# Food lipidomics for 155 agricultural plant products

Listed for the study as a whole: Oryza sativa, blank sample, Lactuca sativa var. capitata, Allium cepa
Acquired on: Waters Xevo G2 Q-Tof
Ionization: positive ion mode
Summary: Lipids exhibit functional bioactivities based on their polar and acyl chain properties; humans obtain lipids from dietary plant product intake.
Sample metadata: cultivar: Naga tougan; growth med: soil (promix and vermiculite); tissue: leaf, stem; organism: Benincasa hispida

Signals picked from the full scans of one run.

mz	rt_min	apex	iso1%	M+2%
1317.332	3.27	7.3e2	-	-
795.538	3.27	6.4e2	-	-
811.543	3.27	6.0e2	-	-
1095.447	3.27	5.7e2	-	-
429.374	3.27	5.4e2	-	-
413.790	3.27	4.3e2	-	-
1318.135	3.27	4.3e2	-	-
207.161	3.27	4.1e2	-	-
334.268	3.27	3.7e2	-	-
169.134	3.30	7.6e2	-	-
1094.945	3.30	7.3e2	208	-
795.523	3.30	5.0e2	-	-
111.094	3.30	3.9e2	-	-
597.409	3.31	1.4e3	-	-
779.511	3.31	7.9e2	-	-
1317.931	3.31	6.7e2	-	-
780.556	3.31	4.2e2	-	-
1313.725	3.31	4.1e2	-	-
854.593	3.31	3.6e2	-	-
1317.523	3.31	1.1e3	-	-
1095.094	3.31	1.1e3	98	-
853.616	3.31	9.7e2	-	-
371.312	3.31	8.6e2	-	-
170.127	3.31	7.6e2	-	-
834.520	3.31	6.9e2	-	-
843.579	3.31	6.5e2	-	-
128.105	3.31	6.0e2	-	-
755.533	3.31	5.8e2	-	-
776.576	3.31	4.3e2	-	-
606.464	3.31	4.3e2	-	-
450.358	3.31	3.8e2	-	-
814.582	3.31	3.2e2	-	-
1314.323	3.32	1.5e3	-	-
1314.122	3.32	1.0e3	-	-
752.550	3.32	8.8e2	-	-
848.535	3.32	7.5e2	-	-
797.580	3.32	5.8e2	-	-
730.544	3.32	1.6e3	61	-
730.504	3.32	9.2e2	-	-
816.569	3.32	9.0e2	-	-
1314.534	3.32	8.5e2	-	-
1314.730	3.32	7.8e2	-	-
1098.108	3.32	6.6e2	-	-
1313.931	3.32	6.2e2	67	-
800.582	3.32	5.9e2	-	-
714.512	3.32	4.0e2	-	-
822.552	3.33	1.1e3	-	-
171.145	3.33	4.8e2	-	-
716.521	3.33	4.1e2	-	-
806.560	3.34	8.0e2	-	-
688.487	3.34	7.9e2	62	-
690.503	3.34	4.9e2	-	-
142.123	3.34	3.2e2	-	-
756.529	3.36	1.8e3	-	-
829.587	3.36	1.5e3	41	-
811.564	3.36	1.4e3	-	-
392.776	3.36	1.2e3	69	-
405.279	3.36	1.1e3	-	-
798.576	3.36	1.1e3	61	-
820.546	3.36	8.1e2	-	-
566.393	3.36	7.6e2	-	-
786.503	3.36	6.1e2	-	-
322.266	3.39	1.5e3	18	-
823.581	3.39	1.0e3	-	-
611.467	3.39	6.0e2	-	-
599.411	3.39	4.6e2	-	-
779.539	3.39	4.3e2	-	-
114.091	3.39	3.4e2	-	-
111.093	3.43	4.7e2	-	-
413.798	3.46	1.6e3	58	-
149.026	3.46	1.3e3	-	-
133.100	3.48	1.2e3	-	-
477.357	3.48	1.0e3	-	-
854.626	3.52	7.7e2	-	-
818.583	3.59	6.2e2	-	-
147.933	3.63	8.8e2	-	-
188.957	3.63	7.9e2	-	-
1314.125	3.63	4.0e2	-	-
712.523	3.66	1.5e3	-	-
601.437	3.70	5.8e2	-	-
701.496	3.74	1.4e3	-	-
1525.055	3.74	9.3e2	-	-
424.793	3.74	8.1e2	-	-
1486.040	3.84	1.7e3	-	-
711.486	3.84	1.7e3	-	-
908.638	3.84	1.5e3	-	-
427.376	3.84	1.3e3	-	-
1544.078	3.88	1.1e3	-	-
774.554	3.92	1.4e3	-	-
1457.995	3.92	5.2e2	-	-
757.779	3.96	9.3e2	-	-
1563.094	3.99	1.3e3	-	-
1543.062	3.99	5.6e2	-	-
1567.137	4.03	1.3e3	-	-
1436.011	4.03	8.0e2	-	-
1526.085	4.03	6.1e2	-	-
1489.003	4.06	1.1e3	-	-
147.935	4.06	1.1e3	-	-
826.594	4.10	1.0e3	-	-
850.593	4.10	1.0e3	-	-
413.794	4.13	1.5e3	-	-
903.564	4.13	1.4e3	-	-
739.540	4.13	6.2e2	-	-
1421.052	4.17	1.8e3	-	-
1521.117	4.17	1.6e3	-	-
680.520	4.17	1.4e3	-	-
813.581	4.17	1.0e3	-	-
184.077	4.21	1.1e3	-	-
554.510	4.24	1.8e3	-	-
1491.093	4.24	9.4e2	-	-
1534.117	4.28	1.8e3	-	-
745.537	4.35	8.5e2	-	-
427.382	4.35	6.1e2	-	-
890.476	4.35	4.4e2	-	-
712.500	4.35	4.1e2	-	-
445.367	4.39	1.1e3	-	-
844.647	4.39	1.0e3	-	-
868.645	4.39	7.0e2	-	-
171.147	4.39	4.1e2	-	-
814.552	4.42	1.3e3	-	-
603.521	4.42	1.0e3	-	-
815.571	4.42	9.3e2	-	-
188.961	4.46	6.0e2	-	-
879.673	4.49	5.6e2	-	-
764.604	4.49	3.5e2	-	-
924.501	4.53	6.1e2	-	-
554.445	4.53	3.7e2	-	-
803.561	4.56	1.8e3	45	-
840.644	4.56	1.5e3	-	-
922.496	4.56	1.4e3	-	-
921.508	4.56	1.3e3	-	-
688.501	4.56	8.0e2	-	-
740.522	4.56	3.3e2	-	-
749.590	4.59	1.3e3	-	-
594.505	4.59	1.1e3	-	-
451.451	4.63	1.5e3	-	-
968.549	4.63	1.4e3	-	-
766.541	4.63	1.1e3	-	-
787.410	4.63	8.4e2	-	-
149.027	4.63	4.6e2	-	-
970.556	4.63	4.2e2	-	-
816.582	4.66	1.3e3	-	-
391.280	4.66	1.0e3	-	-
947.591	4.66	5.3e2	-	-
815.639	4.66	3.4e2	-	-
792.546	4.69	8.8e2	-	-
892.504	4.69	8.1e2	-	-
796.590	4.72	1.1e3	40	-
887.568	4.72	6.5e2	-	-
845.601	4.72	3.3e2	-	-
817.580	4.75	4.9e2	-	-
590.517	4.77	9.1e2	-	-
919.571	4.77	8.3e2	61	-
931.586	4.77	5.8e2	-	-
688.478	4.77	5.2e2	-	-
601.419	4.77	4.0e2	-	-
815.652	4.77	3.4e2	-	-
652.578	4.81	1.2e3	-	-
190.957	4.81	6.6e2	-	-
705.579	4.85	6.5e2	-	-
750.627	4.85	6.3e2	-	-
748.617	4.85	5.8e2	-	-
453.465	4.88	7.0e2	-	-
610.188	4.91	1.6e3	-	-
747.577	4.91	1.3e3	-	-
778.634	4.91	1.2e3	-	-
171.149	4.91	6.7e2	-	-
712.489	4.91	4.7e2	-	-
207.157	4.91	3.5e2	-	-
746.568	4.95	1.6e3	-	-
949.586	4.95	1.4e3	-	-
111.091	4.95	7.0e2	-	-
689.487	4.95	4.6e2	-	-
279.158	4.95	3.9e2	-	-
142.124	4.95	3.2e2	-	-
749.629	4.95	3.2e2	-	-
904.564	4.97	1.3e3	-	-
870.553	4.97	1.2e3	-	-
781.641	4.97	1.0e3	-	-
147.932	4.97	9.2e2	-	-
149.022	4.97	7.4e2	-	-
896.521	4.97	6.3e2	-	-
950.603	4.97	5.2e2	-	-
710.481	4.97	4.6e2	-	-
125.107	4.97	4.0e2	-	-
391.286	4.99	1.2e3	-	-
924.703	4.99	1.1e3	-	-
779.546	4.99	8.3e2	-	-
895.549	4.99	7.3e2	-	-
590.536	4.99	6.0e2	-	-
170.127	5.00	6.3e2	-	-
170.133	5.00	5.9e2	-	-
569.443	5.02	1.2e3	-	-
111.093	5.02	5.4e2	-	-
781.546	5.02	1.3e3	-	-
623.541	5.02	1.2e3	-	-
598.436	5.02	9.7e2	-	-
763.594	5.02	8.3e2	36	-
660.548	5.02	6.9e2	-	-
114.092	5.02	5.0e2	-	-
712.509	5.02	4.1e2	-	-
392.292	5.02	3.2e2	-	-
998.734	5.04	7.3e2	-	-
688.491	5.04	6.9e2	-	-
831.601	5.04	6.0e2	-	-
690.498	5.04	4.5e2	-	-
199.169	5.04	3.6e2	-	-
856.597	5.05	1.3e3	-	-
852.647	5.05	1.1e3	-	-
947.594	5.05	8.1e2	-	-
668.611	5.05	7.9e2	-	-
792.554	5.05	3.2e2	-	-
845.634	5.09	1.3e3	-	-
759.517	5.09	1.2e3	-	-
778.528	5.09	1.1e3	-	-
774.604	5.09	9.4e2	-	-
681.591	5.09	7.3e2	-	-
169.133	5.12	9.4e2	-	-
188.958	5.12	7.7e2	-	-
857.619	5.12	6.9e2	-	-
453.462	5.12	4.6e2	-	-
903.567	5.14	1.2e3	-	-
151.124	5.14	5.6e2	-	-
680.611	5.14	4.3e2	-	-
495.477	5.16	1.4e3	-	-
816.636	5.16	1.3e3	-	-
690.511	5.16	7.3e2	-	-
619.523	5.19	9.1e2	-	-
149.026	5.19	3.7e2	-	-
953.603	5.24	1.2e3	-	-
897.719	5.24	5.4e2	-	-
870.639	5.24	5.3e2	-	-
866.535	5.24	4.4e2	-	-
899.560	5.26	1.7e3	-	-
615.249	5.26	8.1e2	-	-
938.554	5.27	1.7e3	-	-
1342.316	5.27	1.6e3	-	-
1339.815	5.27	1.3e3	198	-
896.230	5.27	6.9e2	-	-
894.301	5.29	1.4e3	-	-
894.035	5.29	8.6e2	-	-
898.176	5.29	3.3e2	-	-
800.620	5.32	9.1e2	-	-
951.519	5.32	3.7e2	-	-
569.431	5.35	1.4e3	-	-
842.600	5.35	9.7e2	-	-
613.494	5.35	5.9e2	-	-
982.531	5.35	5.5e2	-	-
862.617	5.35	4.8e2	-	-
785.584	5.38	1.1e3	-	-
597.428	5.38	1.0e3	35	-
858.621	5.38	9.7e2	-	-
762.587	5.38	4.5e2	-	-
917.510	5.38	3.5e2	-	-
551.507	5.41	1.8e3	-	-
780.552	5.41	1.4e3	-	-
814.653	5.41	1.1e3	-	-
580.543	5.41	1.1e3	-	-
149.024	5.41	9.9e2	-	-
933.607	5.41	9.4e2	-	-
552.504	5.41	7.0e2	-	-
611.485	5.41	3.7e2	-	-
169.134	5.44	1.2e3	-	-
874.565	5.44	7.7e2	-	-
595.484	5.44	4.6e2	-	-
151.125	5.44	3.3e2	-	-
171.149	5.47	9.6e2	-	-
790.632	5.47	7.7e2	-	-
783.559	5.47	7.7e2	-	-
874.528	5.47	7.0e2	-	-
714.499	5.47	6.9e2	-	-
111.091	5.47	6.3e2	-	-
427.376	5.47	5.0e2	-	-
203.180	5.47	3.8e2	-	-
767.650	5.50	1.3e3	-	-
886.568	5.50	1.1e3	-	-
842.589	5.50	8.1e2	69	-
191.107	5.50	7.2e2	-	-
763.591	5.50	4.6e2	-	-
512.503	5.54	6.6e2	-	-
779.540	5.54	3.5e2	-	-
190.958	5.57	7.6e2	-	-
917.529	5.57	5.8e2	-	-
603.536	5.61	1.8e3	-	-
787.602	5.61	1.4e3	-	-
1024.757	5.61	1.1e3	75	-
690.501	5.61	6.8e2	-	-
894.401	5.61	5.2e2	-	-
481.495	5.64	1.2e3	-	-
688.491	5.64	9.1e2	54	-
568.425	5.64	8.6e2	-	-
860.636	5.64	7.2e2	-	-
953.747	5.64	7.0e2	-	-
1574.154	5.67	1.1e3	-	-
859.621	5.67	8.4e2	-	-
884.624	5.67	6.2e2	-	-
1193.840	5.67	5.3e2	-	-
158.155	5.67	5.3e2	-	-
991.614	5.67	4.8e2	-	-
1073.773	5.67	3.7e2	-	-
139.125	5.67	3.5e2	-	-
1190.816	5.67	3.5e2	-	-
540.529	5.70	8.3e2	-	-
772.586	5.70	6.5e2	-	-
885.639	5.70	6.2e2	-	-
151.120	5.70	4.3e2	-	-
167.035	5.70	4.2e2	-	-
523.499	5.72	1.3e3	-	-
995.770	5.72	8.3e2	-	-
978.775	5.72	7.9e2	-	-
611.468	5.72	6.6e2	-	-
845.650	5.72	5.7e2	-	-
783.535	5.72	3.6e2	-	-
935.730	5.74	1.1e3	16	-
952.734	5.74	1.0e3	-	-
980.765	5.74	3.3e2	-	-
643.561	5.77	1.8e3	-	-
778.540	5.77	9.3e2	-	-
111.095	5.77	6.1e2	-	-
779.529	5.77	5.6e2	-	-
953.723	5.77	5.6e2	-	-
787.625	5.77	4.5e2	-	-
977.747	5.79	6.9e2	-	-
1048.793	5.79	5.4e2	-	-
716.522	5.79	4.7e2	-	-
817.620	5.79	4.6e2	-	-
1005.762	5.79	4.0e2	-	-
614.569	5.83	1.3e3	-	-
908.520	5.83	6.8e2	-	-
1027.770	5.83	3.8e2	-	-
125.112	5.83	3.2e2	-	-
706.626	5.85	6.3e2	-	-
857.676	5.85	4.3e2	-	-
190.958	5.88	8.8e2	-	-
714.488	5.88	7.0e2	-	-
783.562	5.90	7.6e2	-	-
778.521	5.90	6.6e2	-	-
954.751	5.90	6.5e2	-	-
114.093	5.90	6.1e2	-	-
579.532	5.90	3.6e2	-	-
901.537	5.94	1.8e3	-	-
688.494	5.94	1.2e3	-	-
902.555	5.94	1.2e3	-	-
540.530	5.94	1.0e3	-	-
407.287	5.94	1.0e3	-	-
688.615	5.94	7.7e2	-	-
836.656	5.94	5.9e2	-	-
573.482	5.94	3.5e2	-	-
839.658	5.97	1.6e3	-	-
425.288	5.97	1.4e3	-	-
149.026	5.97	5.7e2	-	-
899.757	5.97	5.6e2	-	-
1022.787	5.97	5.3e2	-	-
392.291	5.97	4.0e2	-	-
784.569	6.01	9.3e2	-	-
892.541	6.01	5.1e2	-	-
952.728	6.01	4.4e2	-	-
199.171	6.01	4.1e2	-	-
979.753	6.03	1.6e3	73	-
780.540	6.03	1.5e3	-	-
427.373	6.03	1.0e3	-	-
712.493	6.03	8.5e2	-	-
896.548	6.03	7.9e2	-	-
796.655	6.03	7.9e2	-	-
1051.751	6.03	6.0e2	-	-
338.338	6.03	5.6e2	-	-
781.568	6.03	5.3e2	-	-
899.674	6.03	3.9e2	-	-
870.628	6.06	1.5e3	-	-
764.629	6.06	1.3e3	-	-
884.720	6.06	1.0e3	-	-
853.679	6.06	6.6e2	-	-
842.569	6.06	6.0e2	-	-
517.515	6.06	5.8e2	-	-
713.487	6.06	5.5e2	-	-
887.668	6.06	5.0e2	-	-
575.499	6.06	4.1e2	-	-
810.671	6.09	1.4e3	-	-
907.532	6.09	5.8e2	-	-
811.656	6.09	5.0e2	-	-
716.530	6.09	4.5e2	-	-
715.507	6.09	4.1e2	-	-
593.273	6.12	1.8e3	-	-
976.760	6.12	1.5e3	-	-
871.966	6.12	1.5e3	-	-
1073.810	6.12	1.3e3	-	-
1458.939	6.12	1.2e3	110	-
1056.813	6.12	6.9e2	88	-
978.758	6.12	4.9e2	-	-
698.665	6.15	1.6e3	-	-
846.703	6.15	8.0e2	-	-
872.203	6.15	8.0e2	-	-
898.653	6.15	6.6e2	-	-
797.668	6.18	1.5e3	-	-
1025.799	6.18	1.2e3	-	-
872.837	6.18	1.1e3	-	-
899.636	6.18	3.7e2	-	-
784.586	6.22	1.1e3	-	-
689.494	6.22	5.9e2	-	-
901.685	6.22	4.6e2	-	-
